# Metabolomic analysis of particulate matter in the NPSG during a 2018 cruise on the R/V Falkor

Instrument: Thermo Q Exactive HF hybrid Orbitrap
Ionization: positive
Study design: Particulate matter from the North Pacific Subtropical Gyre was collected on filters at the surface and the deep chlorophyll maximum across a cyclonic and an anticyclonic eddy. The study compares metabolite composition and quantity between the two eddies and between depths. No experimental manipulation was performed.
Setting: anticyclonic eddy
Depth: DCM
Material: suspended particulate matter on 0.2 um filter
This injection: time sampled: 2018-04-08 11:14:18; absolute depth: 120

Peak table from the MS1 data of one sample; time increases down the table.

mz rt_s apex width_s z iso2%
238.951 1143 4.4e4 43 - -
345.916 1144 3.6e4 16 - -
134.999 1145 3.5e4 19 - -
116.002 1146 2.5e5 268 - -
140.021 1146 1.3e5 327 - -
128.020 1146 5.7e4 216 - -
303.959 1146 5.4e4 74 - -
352.197 1146 3.6e4 6 - -
303.926 1150 3.7e4 9 - -
239.964 1150 3.7e4 60 - -
302.925 1151 8.1e4 24 - -
165.064 1151 4.6e4 8 - -
368.897 1152 6.7e4 12 - -
95.050 1154 7.9e4 37 - -
177.055 1154 4.4e4 71 - -
166.086 1154 3.7e4 8 - -
195.975 1155 1.4e5 45 - -
154.948 1155 7.1e4 50 - -
267.977 1156 5.4e4 32 - -
221.023 1157 1.0e5 95 - -
220.920 1158 1.4e5 24 - -
98.991 1158 1.4e5 17 - -
89.108 1158 1.3e5 51 - -
178.963 1158 1.2e5 19 - -
223.987 1158 1.1e5 52 - -
179.997 1158 8.3e4 57 - -
165.031 1158 7.6e4 22 - -
83.536 1158 6.7e4 14 - -
150.001 1158 6.4e4 19 - -
140.017 1159 1.1e5 18 - -
164.034 1159 5.8e4 20 - -
219.989 1160 2.3e5 21 1 27
218.955 1160 1.3e5 20 - -
165.012 1160 1.3e5 27 - -
246.932 1160 8.9e4 19 - -
288.924 1160 6.6e4 19 - -
196.974 1160 5.2e4 31 - -
199.181 1160 4.8e4 9 - -
163.996 1160 3.9e4 6 - -
245.935 1161 8.0e4 12 - -
204.942 1161 3.8e4 10 - -
95.546 1162 4.1e4 24 - -
80.980 1163 2.1e5 19 - -
116.071 1163 1.3e5 621 - -
112.062 1163 4.0e4 7 - -
286.924 1164 1.1e5 24 - -
326.884 1164 9.6e4 21 - -
164.921 1164 8.0e4 23 - -
352.896 1164 7.4e4 24 - -
261.946 1164 7.3e4 17 - -
458.827 1164 5.5e4 15 - -
285.961 1164 3.9e4 6 - -
74.061 1165 1.9e5 366 - -
222.953 1165 1.0e5 29 - -
174.947 1165 9.6e4 23 - -
123.010 1165 8.3e4 30 - -
138.983 1165 6.4e4 13 - -
245.969 1165 5.6e4 17 - -
140.082 1165 4.8e4 93 - -
166.098 1165 4.5e4 18 - -
119.069 1165 4.4e4 212 - -
180.940 1166 6.1e4 14 - -
163.133 1166 4.1e4 16 - -
80.948 1167 1.4e5 13 - -
285.928 1167 9.4e4 23 - -
204.913 1167 5.2e4 6 - -
350.899 1168 2.5e5 32 - -
300.905 1168 1.0e5 13 - -
158.165 1168 8.5e4 84 - -
166.144 1168 6.1e4 17 - -
96.045 1168 5.0e4 13 - -
366.876 1168 4.8e4 11 - -
142.939 1168 4.5e4 10 - -
94.546 1168 3.0e5 12 - -
416.871 1168 2.9e5 24 1 23
260.912 1168 1.6e5 22 - -
588.807 1168 8.4e4 14 - -
84.912 1168 6.5e4 20 - -
151.087 1168 5.4e4 5 - -
160.965 1170 2.9e5 38 - -
376.878 1170 1.2e5 7 - -
254.914 1170 9.7e4 15 - -
391.866 1170 6.7e4 9 - -
309.131 1170 3.7e4 6 - -
94.546 1172 2.8e5 14 - -
242.914 1172 2.7e5 31 - -
87.056 1172 6.2e4 33 - -
89.060 1173 1.5e5 305 - -
128.876 1173 9.6e4 10 - -
418.847 1173 9.6e4 18 - -
488.831 1173 9.1e4 9 - -
310.906 1173 5.9e4 21 - -
329.157 1174 1.2e5 32 - -
398.841 1174 1.1e5 11 - -
103.956 1174 1.1e5 515 - -
269.136 1174 9.4e4 9 - -
348.878 1175 1.3e5 21 - -
129.061 1175 1.2e5 9 - -
271.115 1175 9.6e4 29 - -
341.158 1175 8.7e4 13 - -
